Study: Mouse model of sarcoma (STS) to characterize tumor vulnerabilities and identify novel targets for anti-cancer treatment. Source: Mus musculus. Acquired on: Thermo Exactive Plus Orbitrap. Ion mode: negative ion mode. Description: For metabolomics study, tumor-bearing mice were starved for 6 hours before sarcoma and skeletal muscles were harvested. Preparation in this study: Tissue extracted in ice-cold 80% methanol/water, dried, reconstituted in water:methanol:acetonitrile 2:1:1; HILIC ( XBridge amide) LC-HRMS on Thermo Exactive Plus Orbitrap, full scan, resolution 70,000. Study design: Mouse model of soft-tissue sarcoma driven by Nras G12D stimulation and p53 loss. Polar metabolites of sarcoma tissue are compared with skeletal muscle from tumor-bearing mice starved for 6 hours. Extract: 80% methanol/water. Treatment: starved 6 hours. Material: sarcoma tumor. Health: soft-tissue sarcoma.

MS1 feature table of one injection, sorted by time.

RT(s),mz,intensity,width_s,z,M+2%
254,390.250,1.3e4,15,-,-
254,207.087,1.1e4,39,-,-
254,77.970,7.4e3,67,-,-
256,112.013,1.2e4,7,-,-
256,112.041,1.0e4,27,-,-
257,151.032,2.7e4,17,-,-
257,251.079,2.6e4,23,-,-
257,840.543,1.3e4,23,-,-
257,864.668,9.6e3,20,-,-
257,853.585,8.2e3,28,-,-
257,242.985,8.2e3,171,-,-
257,151.016,7.3e3,11,-,-
257,302.066,7.0e3,21,-,-
258,152.023,6.6e4,20,-,-
260,97.004,1.9e5,5,-,-
260,139.985,1.4e5,13,1,-
260,155.002,8.3e4,11,-,-
261,108.020,3.9e4,20,-,-
261,204.051,9.6e3,51,-,-
261,107.025,6.9e3,167,-,-
261,145.087,6.2e3,11,-,-
261,82.041,6.1e3,92,-,-
262,115.076,6.8e4,66,-,-
262,895.593,6.3e3,34,-,-
264,164.058,9.3e4,17,1,-
264,155.046,2.4e4,22,-,-
264,331.053,6.2e3,11,-,-
265,96.067,6.9e4,19,-,-
265,165.041,6.4e4,70,-,-
265,239.060,3.0e4,40,-,-
265,157.043,3.0e4,13,-,-
265,188.057,7.0e3,53,-,-
266,305.099,7.0e4,20,1,-
266,766.382,4.3e4,113,-,-
266,211.039,3.5e4,37,-,-
266,203.989,1.9e4,186,-,-
266,223.028,1.8e4,38,-,-
266,123.020,1.6e4,202,-,-
266,100.004,7.8e3,36,-,-
268,139.985,1.9e5,25,-,-
268,140.010,1.1e5,15,-,-
268,158.034,9.4e4,9,1,-
268,155.002,8.4e4,7,-,-
268,337.063,4.4e4,13,-,-
268,185.155,3.6e4,222,-,-
268,96.179,2.9e4,22,-,-
268,84.009,2.3e4,22,-,-
268,71.025,1.4e4,13,-,-
268,179.019,1.3e4,20,-,-
268,283.052,1.3e4,16,-,-
268,193.013,1.3e4,12,-,-
268,335.110,1.2e4,19,-,-
268,115.028,1.1e4,18,-,-
268,315.081,9.3e3,12,-,-
269,87.009,7.7e4,135,-,-
269,239.040,4.9e4,18,-,-
269,163.113,1.9e4,176,-,-
269,72.009,1.7e4,96,-,-
269,269.051,1.1e4,16,-,-
269,720.358,9.2e3,76,-,-
269,403.122,6.2e3,12,-,-
270,762.513,1.3e5,40,1,-
270,129.019,1.2e5,5,-,-
270,174.041,4.6e4,40,-,-
270,157.030,4.5e4,13,-,-
270,281.055,4.0e4,18,-,-
270,157.044,3.2e4,11,-,-
270,179.038,2.0e4,184,-,-
270,113.036,1.6e4,23,-,-
270,214.995,1.1e4,18,-,-
270,864.669,8.5e3,20,-,-
270,841.543,6.3e3,24,-,-
272,167.046,9.9e3,23,-,-
273,141.980,1.9e4,30,-,-
276,245.043,3.0e5,50,1,-
276,257.078,5.2e4,22,1,-
277,296.100,2.5e4,28,-,-
277,203.104,2.1e4,49,-,-
277,99.020,7.6e3,140,-,-
281,158.119,1.8e5,24,1,-
281,115.076,1.4e5,26,1,-
281,155.002,8.3e4,14,1,-
281,112.999,7.7e3,115,-,-
281,766.544,7.0e3,30,-,-
281,209.067,6.3e3,33,-,-
283,157.123,1.4e5,45,-,-
283,890.596,1.1e5,48,1,-
283,739.352,3.3e4,116,1,-
283,823.446,9.6e3,110,-,-
284,158.912,1.7e4,205,-,-
284,240.099,1.2e4,24,-,-
284,828.579,1.0e4,51,1,-
284,292.545,7.3e3,43,-,-
286,788.528,7.6e4,41,1,-
287,767.385,1.7e4,110,-,-
287,764.551,1.3e4,32,1,-
288,93.512,1.5e4,11,-,-
288,110.036,1.4e4,28,-,-
290,90.734,1.7e4,9,-,-
290,795.416,1.3e4,105,-,-
290,98.036,1.1e4,21,-,-
290,136.035,7.9e3,21,-,-
291,710.318,1.6e5,102,1,7
291,738.349,9.2e4,117,-,-
291,93.401,4.1e4,27,-,-
291,849.590,2.4e4,40,-,-
291,822.443,2.0e4,108,-,-
291,135.066,2.0e4,31,-,-
291,851.480,6.9e3,118,-,-
291,125.900,6.1e3,11,-,-
293,359.146,2.4e4,26,1,-
293,299.125,1.2e4,28,-,-
293,87.843,1.1e4,26,-,-
294,155.002,8.3e4,27,-,-
294,156.103,1.0e4,28,-,-
294,156.001,6.1e3,83,-,-
296,850.477,1.4e4,118,-,-
296,201.125,1.2e4,56,-,-
297,117.046,1.0e4,6,-,-
297,210.104,6.9e3,6,-,-
297,340.250,6.4e3,9,-,-
300,90.845,1.3e4,13,-,-
301,848.587,3.7e4,40,-,-
303,790.565,2.9e5,44,1,13
303,866.595,2.5e5,92,1,-
303,746.516,1.5e5,37,1,-
303,226.083,1.2e5,26,1,-
303,90.734,5.4e4,10,-,-
303,794.413,3.0e4,129,-,-
303,90.732,1.1e4,9,-,-
303,196.025,1.0e4,83,-,-
303,96.291,7.5e3,39,-,-
303,125.900,7.2e3,35,-,-
304,738.511,2.2e4,39,1,-
304,286.105,1.8e4,27,-,-
304,112.004,6.6e3,158,-,-
308,157.123,1.3e5,6,-,-
308,121.051,3.3e4,29,-,-
308,194.098,7.2e3,24,-,-
311,238.087,2.4e4,27,1,-
313,155.002,7.3e4,8,-,-
313,168.041,8.3e3,20,-,-
313,766.535,8.1e3,22,-,-
314,181.072,2.5e4,27,-,-
314,160.062,2.4e4,14,-,-
315,229.049,6.1e3,17,-,-
317,90.734,9.8e4,22,-,-
317,193.072,5.9e4,31,1,-
317,772.533,3.8e4,36,-,-
317,267.089,3.4e4,22,1,-
318,157.123,1.4e5,12,-,-
318,253.093,1.1e5,28,1,3
318,269.078,5.5e4,25,-,-
318,129.019,5.1e4,7,-,-
318,802.564,2.7e4,64,1,-
318,764.525,2.5e4,42,1,-
318,303.050,2.1e4,29,-,-
318,535.154,2.0e4,21,-,-
318,878.596,9.4e3,77,-,-
318,136.028,7.2e3,29,-,-
318,305.047,6.2e3,25,-,-
319,267.062,3.8e4,26,-,-
319,267.054,1.6e4,28,-,-
319,267.050,8.0e3,22,-,-
322,129.019,5.4e4,43,-,-
322,268.071,5.3e4,26,-,-
322,714.511,2.1e4,35,1,-
322,773.537,2.1e4,42,1,-
322,213.015,9.4e3,108,-,-
322,724.333,6.0e3,66,-,-
324,349.077,4.5e4,28,1,-
324,846.590,6.2e3,46,-,-
326,92.025,1.4e4,35,-,-
328,125.900,6.3e3,28,-,-
329,157.123,1.3e5,21,-,-
329,155.002,8.4e4,79,-,-
329,742.537,1.5e4,43,-,-
329,289.055,1.2e4,28,-,-
329,139.026,9.0e3,35,-,-
331,165.077,4.2e4,29,-,-
331,182.032,3.6e4,37,-,-
331,159.103,2.4e4,27,1,-
332,793.540,8.7e3,39,1,-
333,722.516,3.0e4,49,-,-
333,116.035,1.8e4,17,-,-
333,743.543,7.2e3,67,-,-
333,362.219,6.1e3,25,-,-
335,789.617,7.0e4,54,1,-
335,150.042,4.5e4,20,-,-
336,93.046,1.9e4,17,-,-
336,130.051,1.1e4,21,-,-
336,221.093,7.0e3,23,-,-
338,90.734,8.4e4,17,-,-
338,90.845,3.7e4,38,-,-
338,137.036,3.4e4,19,-,-
338,819.560,1.6e4,71,-,-
338,90.957,6.6e3,58,-,-
338,820.595,6.2e3,42,-,-
339,740.526,1.7e4,56,1,-
339,723.520,1.5e4,54,-,-
